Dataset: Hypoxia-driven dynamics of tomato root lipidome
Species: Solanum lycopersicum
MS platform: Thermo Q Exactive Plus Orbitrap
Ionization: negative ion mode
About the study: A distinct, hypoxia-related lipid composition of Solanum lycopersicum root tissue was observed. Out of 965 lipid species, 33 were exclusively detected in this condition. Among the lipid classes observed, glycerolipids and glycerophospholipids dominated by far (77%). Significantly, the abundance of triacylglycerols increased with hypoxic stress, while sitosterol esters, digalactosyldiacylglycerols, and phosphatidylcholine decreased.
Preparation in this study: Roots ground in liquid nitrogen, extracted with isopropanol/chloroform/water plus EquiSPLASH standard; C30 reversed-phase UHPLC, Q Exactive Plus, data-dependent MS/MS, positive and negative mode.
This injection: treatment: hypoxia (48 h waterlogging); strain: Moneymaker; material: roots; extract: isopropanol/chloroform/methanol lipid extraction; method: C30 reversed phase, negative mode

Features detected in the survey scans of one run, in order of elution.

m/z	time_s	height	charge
368.9618	1979	7.6e4	-
152.9948	1982	1.2e5	-
112.9800	1983	3.1e5	-
158.8921	1983	9.3e4	-
112.9804	1987	3.3e5	-
112.9450	1987	2.1e5	-
205.8392	1987	1.8e5	-
138.0185	1990	4.2e5	-
386.2088	1993	6.8e4	-
112.9977	1995	9.9e4	-
158.8921	1998	7.2e4	-
112.9454	2001	2.2e5	-
294.1796	2001	7.8e4	-
173.1175	2004	7.0e4	-
261.1345	2013	7.3e4	-
497.2524	2014	6.6e4	-
112.9724	2014	6.4e4	-
145.0496	2016	4.0e5	-
113.0241	2016	2.3e5	-
100.9322	2021	4.4e5	-
138.0185	2021	4.2e5	-
112.9804	2021	3.2e5	-
158.8922	2021	1.0e5	-
112.9975	2021	1.0e5	-
112.9808	2022	2.7e5	-
408.1724	2022	6.1e4	-
132.9223	2035	5.8e5	-
113.0232	2037	2.9e5	-
656.3390	2040	6.2e4	1
158.8922	2053	1.0e5	-
112.9976	2053	8.9e4	-
112.9907	2055	8.2e4	-
113.0233	2056	2.3e5	-
207.1386	2061	3.1e5	-
215.0094	2061	6.7e4	-
158.9901	2061	6.2e4	-
112.9803	2063	3.1e5	-
112.9446	2063	2.2e5	-
113.0238	2071	2.6e5	-
112.9974	2071	8.9e4	-
112.9805	2076	2.9e5	-
112.9455	2076	2.2e5	-
132.9223	2077	5.7e5	-
158.8921	2077	8.8e4	-
112.9803	2079	3.0e5	-
112.9875	2080	2.7e5	-
132.9222	2085	5.2e5	-
113.0235	2095	2.8e5	-
158.8921	2097	9.4e4	-
132.9223	2102	5.8e5	-
483.2117	2106	1.4e5	-
112.9446	2108	2.1e5	-
112.9976	2111	1.0e5	-
158.8921	2114	9.2e4	-
112.9455	2118	2.0e5	-
113.0230	2124	2.6e5	-
112.9896	2124	1.4e5	-
119.1065	2126	1.4e5	-
112.9978	2127	8.1e4	-
112.9807	2131	3.1e5	-
129.0181	2131	2.1e5	-
158.8922	2134	9.4e4	-
413.8967	2135	1.6e5	-
112.9975	2137	9.1e4	-
354.2159	2137	7.7e4	-
190.9998	2140	6.3e4	-
158.8921	2142	9.6e4	-
132.9223	2147	5.1e5	-
453.2261	2157	6.6e4	-
225.0613	2158	1.5e5	-
112.9803	2161	2.9e5	-
112.9455	2163	2.2e5	-
158.8921	2163	9.5e4	-
250.9647	2165	8.1e4	-
159.1017	2168	7.2e4	-
132.9223	2171	5.3e5	-
112.9803	2171	3.2e5	-
113.0249	2171	8.6e4	-
112.9444	2178	2.1e5	-
209.8333	2179	6.8e4	-
138.0185	2184	3.8e5	-
112.9975	2184	7.6e4	-
112.9805	2187	2.9e5	-
132.9223	2192	5.1e5	-
496.1892	2192	7.4e4	-
158.8921	2194	9.7e4	-
473.1827	2202	1.4e5	-
355.0738	2202	6.1e4	-
112.9807	2207	3.0e5	-
138.0185	2208	3.8e5	-
112.9454	2208	2.2e5	-
132.9222	2212	5.2e5	-
158.8921	2212	1.0e5	-
112.9804	2221	2.9e5	-
113.0243	2221	2.1e5	-
112.9976	2223	9.2e4	-
112.9803	2231	2.9e5	-
112.9444	2231	2.2e5	-
158.8920	2231	8.3e4	-
138.0185	2241	4.0e5	-
158.8921	2241	9.2e4	-
215.8682	2241	6.0e4	-
384.9355	2244	4.6e5	-
500.2017	2246	8.2e4	-
438.2095	2247	2.5e5	-
345.9093	2247	7.4e4	-
113.0232	2249	3.0e5	-
176.9125	2250	9.6e4	-
112.9977	2254	9.0e4	-
132.9223	2255	4.9e5	-
138.0185	2255	4.0e5	-
103.0387	2262	2.7e5	-
124.9901	2263	1.4e5	-
158.8921	2263	9.8e4	-
132.9223	2268	4.7e5	-
113.0242	2268	2.3e5	-
112.9805	2271	3.1e5	-
112.9444	2271	2.3e5	-
553.2052	2276	1.0e5	-
158.8921	2278	9.3e4	-
112.9976	2288	9.1e4	-
112.9810	2294	3.1e5	-
112.9731	2294	6.7e4	-
112.9801	2301	3.3e5	-
597.1890	2301	2.7e5	1
187.9411	2301	1.4e5	-
293.0494	2301	7.7e4	-
179.0554	2301	6.1e4	-
249.9781	2302	3.3e5	-
200.9395	2302	1.6e5	-
102.9553	2302	7.9e4	-
233.9304	2304	6.4e5	-
230.9314	2304	5.6e5	-
238.9321	2304	4.1e5	-
204.9399	2304	3.8e5	-
232.9298	2304	3.3e5	-
235.9308	2304	3.3e5	-
198.9412	2304	2.6e5	-
202.9391	2304	2.5e5	-
114.9885	2304	2.4e5	-
201.9403	2304	2.4e5	-
452.9230	2304	2.2e5	-
158.8921	2304	1.7e5	-
112.9457	2304	1.6e5	-
127.0363	2304	1.5e5	-
206.9420	2304	1.5e5	-
203.9404	2304	1.5e5	-
583.1368	2304	1.1e5	1
371.9012	2304	6.8e4	-
195.9915	2305	3.2e5	-
264.9345	2305	2.6e5	-
332.9220	2305	2.1e5	-
196.9463	2305	1.5e5	-
328.9041	2305	1.3e5	-
157.0107	2305	9.2e4	-
262.9118	2305	9.1e4	-
130.9564	2305	8.2e4	-
164.9466	2305	7.7e4	-
172.8889	2305	5.9e4	-
157.8999	2307	5.2e5	-
280.8984	2307	3.1e5	-
261.9142	2307	2.9e5	-
134.9202	2307	2.6e5	-
260.9163	2307	2.6e5	-
226.9624	2307	2.5e5	-
294.9507	2307	1.6e5	-
629.1268	2307	9.8e4	-
643.1792	2307	9.8e4	-
173.8950	2307	8.9e4	-
115.9136	2307	7.8e4	-
296.8930	2307	6.6e4	-
671.4665	2307	6.5e4	-
159.9779	2309	5.9e5	-
312.8363	2309	5.9e5	1
131.9144	2309	5.2e5	-
146.9207	2309	4.3e5	-
101.9227	2309	3.4e5	-
118.9351	2309	2.8e5	-
176.9124	2309	2.6e5	-
160.9901	2309	2.0e5	-
115.9150	2309	1.7e5	-
326.8885	2309	1.7e5	-
161.9175	2309	1.5e5	-
243.9056	2309	1.4e5	-
115.8790	2309	1.2e5	-
150.8885	2309	1.1e5	-
158.9674	2309	1.1e5	-
214.9088	2309	1.0e5	-
159.9820	2309	9.3e4	-
158.9230	2309	8.7e4	-
159.0402	2309	7.7e4	-
295.0065	2309	6.1e4	-
256.9063	2310	6.2e5	-
160.8917	2310	3.9e5	-
198.8638	2310	3.0e5	-
275.8957	2310	3.0e5	-
260.8990	2310	2.9e5	-
213.9103	2310	2.7e5	1
246.8236	2310	2.3e5	-
197.8559	2310	1.9e5	-
243.8241	2310	1.7e5	-
202.8568	2310	1.7e5	-
242.8233	2310	1.4e5	-
335.9124	2310	1.4e5	-
415.8815	2310	1.4e5	-
272.9015	2310	1.1e5	-
240.8250	2310	1.1e5	-
158.9814	2310	1.1e5	-
144.9587	2310	1.0e5	-
116.8852	2310	9.2e4	-
178.8875	2310	7.7e4	-
191.8830	2310	6.2e4	-
218.8775	2312	5.7e5	-
330.8570	2312	5.7e5	1
162.8925	2312	5.1e5	-
335.8561	2312	4.5e5	-
187.8881	2312	4.3e5	-
188.8870	2312	4.3e5	-
184.8890	2312	3.8e5	-
159.8929	2312	3.2e5	-
156.8938	2312	3.1e5	-
134.9206	2312	3.0e5	-
186.8873	2312	2.9e5	-
228.8535	2312	2.8e5	-
189.8882	2312	2.7e5	-
192.8897	2312	2.6e5	-
235.0848	2312	2.2e5	-
128.9273	2312	2.1e5	-
164.8945	2312	2.1e5	-
115.9232	2312	1.9e5	-
161.8930	2312	1.8e5	-
160.9782	2312	1.6e5	-
244.8230	2312	1.4e5	-
115.9599	2312	1.4e5	-
115.9405	2312	1.2e5	-
144.9277	2312	1.1e5	-
260.8436	2312	9.7e4	-
196.8783	2312	9.4e4	-
237.0804	2312	9.1e4	-
212.8490	2312	8.9e4	-
144.9791	2312	8.5e4	-
222.0304	2312	8.4e4	-
248.8257	2312	8.2e4	-
307.8810	2312	8.2e4	-
194.8826	2312	7.5e4	-
140.8988	2312	6.5e4	-
190.8876	2313	6.3e5	-
221.8784	2313	6.2e5	-
244.8486	2313	3.7e5	-
217.8535	2313	1.6e5	-
106.9170	2313	1.1e5	-
358.8261	2313	9.8e4	-
193.0274	2313	9.3e4	-
158.9678	2313	7.7e4	-
229.9370	2313	7.6e4	-
351.9072	2313	7.1e4	-
132.8990	2313	6.6e4	-
300.7843	2313	5.9e4	-
127.0388	2315	9.0e4	-
245.8488	2315	7.3e4	-
214.8589	2315	7.2e4	-
130.9277	2317	4.9e5	-
147.9201	2317	4.6e5	-
115.9609	2317	1.2e5	-
116.9692	2317	8.5e4	-
236.0826	2318	2.3e5	-
148.9379	2318	2.1e5	-
115.9235	2318	1.7e5	-
116.9235	2318	1.5e5	-
193.9308	2318	1.3e5	-
103.9299	2318	8.2e4	-
390.8706	2318	7.2e4	-
144.0655	2320	2.0e5	-
150.9393	2320	7.5e4	-
146.8974	2320	7.5e4	-
203.9362	2320	7.1e4	-
161.8846	2320	7.0e4	-
196.8847	2320	6.1e4	-
100.9245	2321	5.3e5	-
117.9238	2321	2.2e5	-
144.9283	2321	1.1e5	-
115.9249	2321	8.2e4	-
362.8756	2323	1.5e5	1
144.9163	2325	1.1e5	-
193.9307	2326	1.3e5	-
115.9153	2328	1.7e5	-
307.9045	2331	7.3e4	-
158.9680	2331	6.3e4	-
115.9152	2333	1.7e5	-
116.9238	2333	1.2e5	-
100.9246	2337	4.8e5	-
193.9308	2339	1.2e5	-
190.9277	2339	8.6e4	-
127.0388	2339	7.8e4	-
146.9222	2341	6.3e5	-
115.8780	2341	1.1e5	-
144.8650	2341	7.9e4	-
158.8922	2344	8.2e4	-
127.0388	2345	8.3e4	-
134.9206	2353	2.2e5	-
144.9285	2360	8.7e4	-
130.9278	2361	3.5e5	-
115.9604	2367	1.0e5	-
158.8921	2367	8.8e4	-
148.9379	2370	1.8e5	-
115.8792	2370	9.9e4	-
116.9233	2372	8.5e4	-
189.9306	2372	7.9e4	-
178.9482	2372	6.0e4	-
117.9178	2373	5.7e5	-
173.0811	2375	5.5e5	1
159.0653	2375	4.0e5	-
128.9583	2375	1.3e5	-
146.9221	2383	5.9e5	-
127.0389	2383	7.7e4	-
130.9278	2384	3.6e5	-
193.9306	2384	1.2e5	-
116.9237	2384	1.0e5	-
144.9163	2384	9.9e4	-
158.8921	2384	9.9e4	-
115.9153	2386	1.2e5	-
113.0232	2386	1.1e5	-
100.9245	2389	3.9e5	-
144.9285	2389	7.9e4	-
116.9232	2391	8.1e4	-
144.9282	2396	9.3e4	-
116.9315	2396	8.4e4	-
130.9278	2400	3.2e5	-
144.9798	2402	6.6e4	-
115.9152	2404	1.4e5	-
115.8793	2407	8.6e4	-
146.9221	2409	5.6e5	-
148.9379	2409	1.6e5	-
100.9246	2410	4.0e5	-
193.9308	2410	1.1e5	-
158.8921	2411	6.7e4	-
115.9155	2415	1.3e5	-
117.9178	2417	5.3e5	-
115.9607	2417	9.9e4	-
144.9279	2418	9.4e4	-
144.9300	2419	6.2e4	-
100.9246	2420	4.0e5	-
144.9169	2420	1.0e5	-
193.9307	2421	1.1e5	-
130.9277	2424	3.1e5	-
116.9314	2424	7.2e4	-
146.9221	2426	5.9e5	-
117.9178	2426	5.2e5	-
148.9380	2427	1.4e5	-
158.8921	2427	7.3e4	-
127.0389	2431	8.9e4	-
146.9221	2432	5.1e5	-
115.9151	2432	1.2e5	-
100.9246	2434	4.2e5	-
112.9978	2435	8.2e4	-
144.9283	2438	9.5e4	-
116.9315	2438	7.1e4	-
115.9608	2443	8.7e4	-
115.8795	2444	7.5e4	-
158.8922	2445	7.0e4	-
